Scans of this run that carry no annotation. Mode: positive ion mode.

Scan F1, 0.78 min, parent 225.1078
93.071	229
137.062	187
155.149	232
159.966	209
167.070	430
182.980	232
195.134	198
207.137	190
209.149	187
225.108	999

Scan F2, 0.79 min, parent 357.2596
103.062	339
151.041	411
183.099	999
197.080	366
199.093	955
201.108	450
240.977	466
326.101	333
343.042	355
357.259	910

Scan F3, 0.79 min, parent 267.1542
105.090	290
109.110	243
153.052	283
161.098	273
186.114	280
200.044	256
203.112	283
209.114	406
259.132	246
267.156	999

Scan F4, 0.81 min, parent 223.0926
105.068	363
138.970	392
143.032	363
148.048	431
153.016	426
169.099	380
174.109	403
199.077	409
207.142	346
223.092	999

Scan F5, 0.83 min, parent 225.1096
95.050	159
99.083	192
138.060	159
143.036	157
167.034	173
167.067	259
183.098	221
207.136	230
209.083	223
225.111	999

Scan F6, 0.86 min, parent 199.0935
97.026	477
109.104	408
121.065	323
124.123	348
134.062	308
163.073	432
164.077	323
180.081	428
190.021	343
199.092	999

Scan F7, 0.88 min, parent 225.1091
85.029	400
86.014	411
111.077	999
133.104	422
151.112	638
167.071	611
167.103	466
180.075	405
207.104	422
225.110	966

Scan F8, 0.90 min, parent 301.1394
133.083	266
140.017	288
181.998	314
187.084	243
195.067	236
206.132	236
211.086	288
217.069	273
255.062	337
301.141	999

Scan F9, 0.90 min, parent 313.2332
109.100	138
137.064	138
141.054	171
149.025	157
166.085	148
183.100	233
196.059	135
209.084	142
223.094	159
313.236	999

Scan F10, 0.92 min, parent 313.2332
140.121	186
149.062	191
183.095	316
183.116	166
200.094	157
215.076	183
217.098	179
232.055	176
311.263	181
313.233	999

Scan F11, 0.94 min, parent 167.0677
97.059	157
105.070	314
109.063	166
120.081	268
121.084	159
125.061	181
139.982	236
143.998	239
153.031	162
167.069	999

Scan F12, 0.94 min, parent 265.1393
99.045	514
127.077	259
171.077	263
185.110	284
201.108	292
207.076	300
223.097	304
225.154	280
244.120	337
265.143	999

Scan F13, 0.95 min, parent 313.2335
96.090	176
120.085	163
137.130	165
147.063	190
183.097	211
184.102	144
253.151	155
298.136	159
305.836	163
313.235	999

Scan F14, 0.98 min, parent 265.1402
105.072	290
123.115	218
163.058	235
186.087	225
207.058	335
207.105	259
219.024	235
228.087	252
247.101	228
265.140	999

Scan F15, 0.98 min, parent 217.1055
95.048	360
103.026	330
116.105	370
129.057	370
155.107	345
172.124	340
177.097	340
201.110	430
207.049	335
217.106	999

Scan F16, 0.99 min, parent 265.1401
83.064	292
95.085	363
125.101	302
136.072	297
169.104	363
185.088	386
247.228	467
249.109	396
263.158	363
265.139	999

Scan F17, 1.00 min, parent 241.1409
124.081	689
127.102	921
178.093	718
184.105	669
197.085	728
199.052	718
200.928	659
207.138	999
223.139	921
241.142	989

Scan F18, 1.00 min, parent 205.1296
87.039	241
113.058	277
123.076	297
127.043	273
130.093	305
130.121	261
144.093	297
178.118	321
194.088	257
205.130	999

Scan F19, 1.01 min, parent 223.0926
117.020	159
125.099	153
141.095	136
178.091	136
183.010	215
189.080	136
192.077	134
196.101	149
206.072	225
223.094	999

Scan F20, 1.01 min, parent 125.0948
82.063	198
84.961	234
86.068	198
97.065	454
97.098	144
97.125	54
107.083	315
125.096	999

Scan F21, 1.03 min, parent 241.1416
116.968	713
125.095	657
139.076	713
145.056	961
181.086	647
189.110	761
200.044	771
223.135	657
225.184	732
241.139	999

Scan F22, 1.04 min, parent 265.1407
109.104	256
165.092	227
171.119	242
201.091	227
201.131	274
206.012	220
242.934	263
247.220	249
249.156	234
265.141	999

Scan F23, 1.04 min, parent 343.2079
165.092	112
183.061	259
183.098	999
184.067	103
184.101	102
190.074	112
193.078	102
244.144	105
266.085	167
341.265	224

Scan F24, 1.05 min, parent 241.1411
99.044	638
109.103	506
114.096	500
132.053	486
156.141	513
172.095	590
183.175	999
184.080	590
201.184	812
223.124	673

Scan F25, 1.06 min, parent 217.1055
117.071	217
119.091	224
139.073	398
165.091	250
170.084	282
171.061	261
183.100	438
184.107	261
199.108	268
217.105	999

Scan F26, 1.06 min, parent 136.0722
95.087	444
101.061	346
118.957	189
119.078	379
136.075	999

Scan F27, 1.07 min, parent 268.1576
95.083	468
111.079	460
147.082	531
151.109	999
161.106	475
173.098	468
196.034	489
203.078	468
249.199	468
268.159	645

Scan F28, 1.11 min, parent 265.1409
143.983	279
149.095	251
167.003	234
170.124	234
189.091	227
225.025	351
225.115	258
249.143	238
261.075	245
265.139	999

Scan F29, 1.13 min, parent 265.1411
111.082	314
119.083	324
123.046	295
124.078	347
166.073	375
189.080	356
197.027	333
205.015	295
231.135	281
265.140	999

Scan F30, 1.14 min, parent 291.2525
119.048	328
121.065	368
123.044	378
139.036	999
152.000	343
192.093	348
206.069	348
213.109	323
273.096	328
291.250	597

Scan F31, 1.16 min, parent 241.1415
97.962	429
117.056	493
125.092	612
143.104	443
149.092	429
151.143	443
161.093	436
195.064	739
198.088	464
201.189	999

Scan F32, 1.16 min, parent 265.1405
99.079	262
123.084	309
164.108	297
179.049	289
205.037	309
208.089	270
221.006	301
237.116	359
249.146	417
265.139	999

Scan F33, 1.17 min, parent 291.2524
123.141	371
124.054	347
133.086	352
139.038	999
151.095	619
152.096	352
155.030	404
157.043	319
230.145	395
273.152	319

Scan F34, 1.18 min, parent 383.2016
162.061	249
183.099	999
209.077	278
211.089	245
223.095	761
225.109	433
229.070	339
299.101	234
305.155	224
343.083	238

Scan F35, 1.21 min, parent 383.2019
97.066	346
111.130	322
183.098	999
188.086	312
223.093	871
223.127	312
224.096	492
225.110	739
243.000	317
345.987	317

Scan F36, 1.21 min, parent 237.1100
119.969	471
160.061	739
182.066	520
195.098	633
208.083	485
217.078	999
220.991	450
221.148	415
233.114	514
237.108	520

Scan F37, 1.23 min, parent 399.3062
109.062	298
125.097	302
177.105	310
183.102	400
237.109	360
239.088	705
241.150	290
254.102	294
309.155	278
399.307	999

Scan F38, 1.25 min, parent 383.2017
168.061	339
181.080	465
183.098	999
184.100	330
195.067	339
197.082	321
199.119	376
223.094	674
225.108	730
381.194	349

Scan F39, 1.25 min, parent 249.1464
155.111	635
160.049	635
165.054	593
169.057	801
173.046	864
193.167	687
207.046	645
228.156	749
231.078	759
249.143	999

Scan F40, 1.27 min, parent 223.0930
87.044	230
99.045	206
103.038	219
109.031	198
149.023	204
152.054	201
159.970	349
183.101	240
207.092	360
223.091	999

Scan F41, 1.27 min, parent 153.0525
91.055	200
93.035	208
95.056	302
97.066	218
111.963	183
118.050	341
125.095	193
127.039	225
136.084	211
153.055	999

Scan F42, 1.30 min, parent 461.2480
181.079	289
183.098	424
184.105	214
195.095	250
249.162	214
299.214	223
301.140	999
303.026	240
305.131	339
363.161	217

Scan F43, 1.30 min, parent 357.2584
183.096	579
184.104	590
196.068	360
196.096	333
197.079	399
217.089	410
222.101	355
247.092	470
355.284	775
357.257	999

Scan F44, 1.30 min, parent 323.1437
107.085	419
118.050	518
139.071	407
173.132	432
183.106	407
186.972	426
191.103	401
263.242	419
321.165	518
323.145	999

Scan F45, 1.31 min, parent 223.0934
99.043	121
123.066	129
149.097	138
167.068	140
172.093	141
172.111	121
181.088	124
205.123	189
210.119	129
223.095	999

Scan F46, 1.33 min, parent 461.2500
181.080	296
183.097	999
247.120	363
267.158	328
301.141	695
302.144	474
328.979	320
371.042	351
402.220	296
439.297	296

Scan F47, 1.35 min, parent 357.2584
140.079	284
183.096	657
199.033	291
200.103	253
211.134	346
266.098	299
311.063	249
321.176	268
355.280	653
357.261	999

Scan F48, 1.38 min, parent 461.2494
181.084	517
183.098	793
206.047	367
241.990	452
249.112	351
285.150	341
301.143	999
303.148	346
367.135	356
368.157	381

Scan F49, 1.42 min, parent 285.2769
99.043	405
125.090	220
129.055	223
161.058	220
180.994	207
183.094	236
199.156	245
224.987	242
227.119	207
285.276	999

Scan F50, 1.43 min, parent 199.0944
86.062	262
100.047	247
111.042	258
123.080	243
162.082	277
163.073	258
178.122	262
181.087	348
184.072	378
199.094	999

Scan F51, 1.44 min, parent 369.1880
157.084	404
171.116	291
183.097	999
184.105	336
185.118	327
207.075	345
209.075	413
211.094	390
213.109	468
300.137	350

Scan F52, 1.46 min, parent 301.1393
114.089	751
137.060	999
142.086	632
151.109	581
183.098	914
208.085	615
214.085	581
223.094	581
236.137	598
285.277	563

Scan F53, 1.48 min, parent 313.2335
155.067	150
159.063	160
161.028	141
164.072	169
170.072	143
183.101	549
193.076	162
199.094	209
255.128	150
313.234	999

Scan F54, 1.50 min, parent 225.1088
137.097	241
183.099	372
189.128	301
191.140	268
204.144	263
207.101	293
207.140	432
209.153	413
209.180	230
225.108	999

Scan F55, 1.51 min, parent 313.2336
107.085	169
109.100	125
125.095	149
149.060	133
187.062	135
199.108	127
211.970	141
255.046	129
311.238	151
313.232	999

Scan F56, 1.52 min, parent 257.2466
83.087	278
95.085	367
100.047	221
113.064	250
137.134	272
157.116	209
196.096	212
204.099	253
217.101	288
257.244	999

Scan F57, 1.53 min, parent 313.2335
123.115	223
165.044	239
183.101	343
184.105	233
199.089	298
224.093	210
225.019	230
257.085	236
280.139	242
313.233	999

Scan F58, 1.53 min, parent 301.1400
131.054	366
143.105	528
165.169	328
173.080	319
192.091	347
199.063	323
258.249	342
277.081	357
299.257	338
301.137	999

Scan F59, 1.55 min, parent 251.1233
101.063	177
118.043	152
123.084	140
143.140	128
171.080	124
192.077	199
209.076	126
209.114	128
234.987	158
251.125	999

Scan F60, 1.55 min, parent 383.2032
183.100	999
199.092	748
209.085	312
221.079	312
223.095	899
225.111	559
239.165	369
248.052	317
333.253	327
381.179	455

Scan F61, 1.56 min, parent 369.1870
114.090	187
145.049	181
167.065	161
183.098	999
184.102	275
199.095	167
207.100	204
209.086	351
248.992	178
351.325	170

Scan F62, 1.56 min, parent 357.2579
181.083	255
183.099	999
196.062	343
197.076	320
199.091	317
207.147	236
208.000	229
213.037	282
278.123	263
357.262	621

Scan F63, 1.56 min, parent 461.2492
180.983	298
183.094	463
223.091	440
255.141	367
263.123	293
266.146	348
285.170	481
301.139	999
302.145	573
338.144	307

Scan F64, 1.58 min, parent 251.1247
95.083	157
109.033	148
164.970	150
171.090	165
172.056	179
178.069	155
183.019	155
195.047	155
199.030	183
251.123	999

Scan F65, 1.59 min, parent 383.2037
144.098	254
183.099	999
195.091	354
197.116	351
200.086	254
223.092	699
225.074	301
225.107	872
323.185	250
343.075	257

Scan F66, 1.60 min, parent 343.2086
151.053	100
157.021	96
170.049	86
181.084	194
183.098	999
184.102	130
230.115	93
231.105	91
258.077	84
301.136	113

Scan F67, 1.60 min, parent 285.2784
117.091	502
125.095	383
139.114	389
151.151	383
170.057	389
206.129	485
216.211	377
251.166	401
283.263	437
285.276	999

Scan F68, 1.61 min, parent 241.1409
121.100	450
174.094	406
180.091	506
181.083	443
182.092	531
183.099	999
197.082	450
213.040	493
219.195	543
241.142	531

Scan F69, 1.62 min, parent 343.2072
171.100	94
181.045	106
181.082	232
182.092	99
183.098	999
184.100	284
217.076	103
225.115	87
278.140	94
301.136	109

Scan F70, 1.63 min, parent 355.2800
181.087	448
183.099	999
195.068	427
197.074	329
199.100	273
209.077	282
260.125	278
292.063	299
301.219	290
355.281	790

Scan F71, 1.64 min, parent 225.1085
97.066	131
125.094	137
147.082	131
153.098	156
161.131	137
183.100	233
207.104	152
207.136	147
219.916	131
225.107	999

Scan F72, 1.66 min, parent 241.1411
91.051	420
153.142	420
165.054	384
167.106	372
177.094	390
183.097	896
194.124	384
197.123	426
223.136	579
241.142	999

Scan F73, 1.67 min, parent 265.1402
97.104	323
135.118	309
171.117	300
191.108	323
194.077	295
205.086	290
205.134	419
243.049	319
244.094	319
265.140	999

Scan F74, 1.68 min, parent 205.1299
86.033	521
87.044	521
123.077	712
139.076	573
149.023	999
155.052	547
170.083	539
187.085	539
189.110	539
205.129	747

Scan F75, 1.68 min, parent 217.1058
112.075	224
141.093	231
143.078	210
155.069	210
176.064	206
187.077	224
199.090	217
199.136	235
205.032	213
217.106	999

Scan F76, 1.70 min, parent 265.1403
143.107	508
150.045	287
157.001	279
178.019	327
190.087	279
195.017	376
206.135	300
207.138	296
247.020	305
265.141	999

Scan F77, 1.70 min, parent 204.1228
109.031	832
117.933	874
123.074	999
151.077	860
167.031	916
185.081	832
186.147	805
186.965	805
188.070	860
193.059	777

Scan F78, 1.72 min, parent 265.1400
107.074	439
136.086	439
141.094	387
148.055	433
151.097	387
207.058	387
209.078	687
249.118	387
249.144	468
265.140	999

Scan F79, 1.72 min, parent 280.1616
122.029	109
143.002	102
149.022	999
150.023	105
151.027	114
177.166	102
202.045	114
205.085	274
236.156	110
249.127	122

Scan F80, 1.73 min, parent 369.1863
147.063	385
156.099	397
180.091	434
181.083	422
183.100	999
215.055	515
238.097	410
258.112	422
275.160	391
363.229	428

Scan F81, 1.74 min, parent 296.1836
126.068	248
159.134	217
182.944	217
183.099	999
188.004	251
219.091	220
230.136	321
239.233	293
250.073	227
268.168	297

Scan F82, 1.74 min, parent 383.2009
181.082	350
182.090	260
183.100	999
184.105	250
201.091	256
223.094	493
224.100	273
225.107	656
283.125	276
383.206	286

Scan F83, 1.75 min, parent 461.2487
174.083	338
181.085	596
183.098	999
184.099	338
223.060	318
225.109	429
227.091	293
263.077	293
301.143	394
302.142	490

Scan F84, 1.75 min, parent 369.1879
107.085	303
175.958	353
183.099	999
199.018	328
199.091	452
209.081	547
211.096	810
225.112	363
367.171	497
367.209	318

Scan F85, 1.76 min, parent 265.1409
107.071	284
127.115	284
153.058	384
165.095	297
169.086	275
193.081	327
195.067	327
220.037	297
247.176	297
265.139	999

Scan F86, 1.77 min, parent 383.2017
182.090	216
183.099	573
193.076	322
200.100	242
221.076	383
223.092	999
224.095	268
225.071	233
225.109	418
263.129	213

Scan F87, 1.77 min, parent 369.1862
113.060	528
133.088	514
152.074	528
183.098	892
200.100	521
207.060	621
209.078	999
211.095	863
241.125	585
349.237	571

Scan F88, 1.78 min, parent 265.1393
95.085	949
100.039	785
136.072	910
153.090	809
193.084	797
205.137	822
223.053	999
226.082	886
234.083	949
263.210	949

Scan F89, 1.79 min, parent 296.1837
127.108	207
149.027	233
163.151	214
183.097	999
184.103	495
209.125	236
214.097	214
216.100	316
237.076	281
257.247	284

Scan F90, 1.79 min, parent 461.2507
125.095	235
183.100	917
184.993	260
202.996	277
207.095	318
293.124	260
301.067	314
301.138	999
302.144	768
303.113	516

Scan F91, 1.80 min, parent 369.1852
181.086	193
183.099	999
189.003	199
197.052	217
197.074	247
209.075	322
211.062	388
211.090	349
246.096	217
360.072	217

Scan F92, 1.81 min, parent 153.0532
95.046	294
112.969	265
121.030	106
125.059	425
130.041	343
135.042	299
135.100	203
135.993	261
137.060	188
153.055	999

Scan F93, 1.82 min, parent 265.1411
131.043	246
143.109	242
163.116	299
170.077	266
171.077	254
181.069	279
194.080	315
199.056	258
246.099	246
265.142	999

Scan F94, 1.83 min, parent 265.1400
135.033	442
163.078	420
165.003	360
171.121	365
207.067	356
220.128	315
235.130	338
241.055	347
249.146	370
265.144	999

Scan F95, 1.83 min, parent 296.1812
99.041	249
109.104	219
114.091	235
143.107	229
181.094	235
183.099	999
239.090	225
259.078	242
280.063	229
285.230	215

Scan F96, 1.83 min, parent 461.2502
183.099	718
184.096	364
224.090	236
225.118	222
235.061	246
265.142	260
283.115	347
301.140	999
301.188	239
331.034	246

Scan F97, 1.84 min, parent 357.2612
125.097	407
174.149	380
181.050	358
183.101	999
196.104	451
199.071	559
208.014	358
235.130	538
355.278	440
357.261	809

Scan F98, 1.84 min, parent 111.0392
77.998	844
91.021	773
95.081	654
97.029	999
97.094	119

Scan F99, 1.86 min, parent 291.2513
90.069	269
95.085	300
123.043	289
123.079	258
139.039	999
151.097	609
176.077	273
199.083	312
229.040	265
265.025	254

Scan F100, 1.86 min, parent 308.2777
165.097	999
183.100	697
220.066	726
238.026	510
238.069	798
249.181	762
265.145	489
275.160	503
281.065	482
287.204	532

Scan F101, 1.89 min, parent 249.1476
113.058	274
136.071	548
149.134	265
153.085	261
187.057	323
208.058	256
215.099	287
221.109	331
241.106	248
249.145	999

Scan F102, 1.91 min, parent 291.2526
133.082	577
139.037	999
147.047	406
151.095	475
161.058	465
247.136	363
255.119	395
257.174	374
262.088	417
282.099	443

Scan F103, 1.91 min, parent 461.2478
177.089	481
183.098	999
197.116	481
251.168	496
263.090	539
280.093	633
290.099	489
290.143	489
300.109	554
301.142	899

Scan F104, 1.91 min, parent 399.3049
97.068	555
142.048	445
183.099	999
209.068	384
237.069	412
239.090	785
255.052	511
299.161	434
371.161	423
399.307	741

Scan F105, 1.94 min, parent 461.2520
183.100	821
199.063	344
246.174	275
263.129	526
268.067	328
291.160	267
301.139	999
324.068	271
393.200	279
413.222	271

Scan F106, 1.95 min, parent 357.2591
165.056	273
180.091	250
183.097	849
187.073	269
197.078	357
199.060	246
279.172	254
299.261	242
355.280	561
357.259	999

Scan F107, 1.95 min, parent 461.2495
183.098	999
187.095	538
227.136	292
264.114	334
289.889	267
301.140	796
302.142	385
302.162	305
349.015	271
351.161	267

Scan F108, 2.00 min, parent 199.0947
140.046	487
154.095	360
159.071	330
168.087	538
179.092	350
180.090	365
181.089	999
183.119	522
189.058	375
199.093	467

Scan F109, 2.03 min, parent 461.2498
181.056	179
183.097	999
192.877	190
260.148	193
263.084	170
293.114	193
301.142	616
318.197	201
364.116	187
404.288	182

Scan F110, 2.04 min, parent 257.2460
89.061	316
99.081	311
105.066	330
133.101	311
135.121	325
152.162	316
180.085	469
199.061	362
231.108	297
257.244	999

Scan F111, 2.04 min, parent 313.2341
95.054	281
156.106	278
186.068	247
195.106	293
196.988	270
221.085	332
249.105	289
259.136	270
277.179	262
313.234	999

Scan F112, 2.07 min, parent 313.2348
141.094	182
155.107	161
163.093	159
171.009	156
179.084	164
183.097	213
201.066	166
233.107	195
280.212	164
313.235	999

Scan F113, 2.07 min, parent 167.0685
84.956	614
108.940	379
121.099	396
124.990	402
125.094	390
145.047	413
149.095	350
155.025	350
156.069	385
167.066	999

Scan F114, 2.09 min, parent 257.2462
110.065	269
128.065	231
171.038	245
172.072	251
179.087	279
180.087	372
219.083	234
227.121	234
243.092	238
257.245	999

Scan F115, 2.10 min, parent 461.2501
159.111	233
183.098	964
190.136	240
193.122	247
195.097	282
237.110	272
299.138	258
301.142	999
302.144	498
303.220	240

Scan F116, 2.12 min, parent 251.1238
95.085	220
143.110	191
162.079	164
163.149	162
171.116	162
178.072	178
187.149	164
211.097	191
246.077	207
251.123	999

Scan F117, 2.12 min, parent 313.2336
141.047	164
157.081	187
159.105	164
182.082	192
189.123	189
225.016	147
250.069	155
261.059	155
271.269	152
313.234	999

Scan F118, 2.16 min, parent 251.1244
99.041	133
171.082	140
181.050	133
189.009	204
201.066	145
211.095	147
215.061	175
235.132	158
243.185	147
251.122	999

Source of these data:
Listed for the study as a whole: Homo sapiens, environmental samples
Acquired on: maXis
Preparation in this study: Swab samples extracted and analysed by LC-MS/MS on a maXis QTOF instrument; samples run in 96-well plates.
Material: house wall surface
Data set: Amazon skin and environmental samples
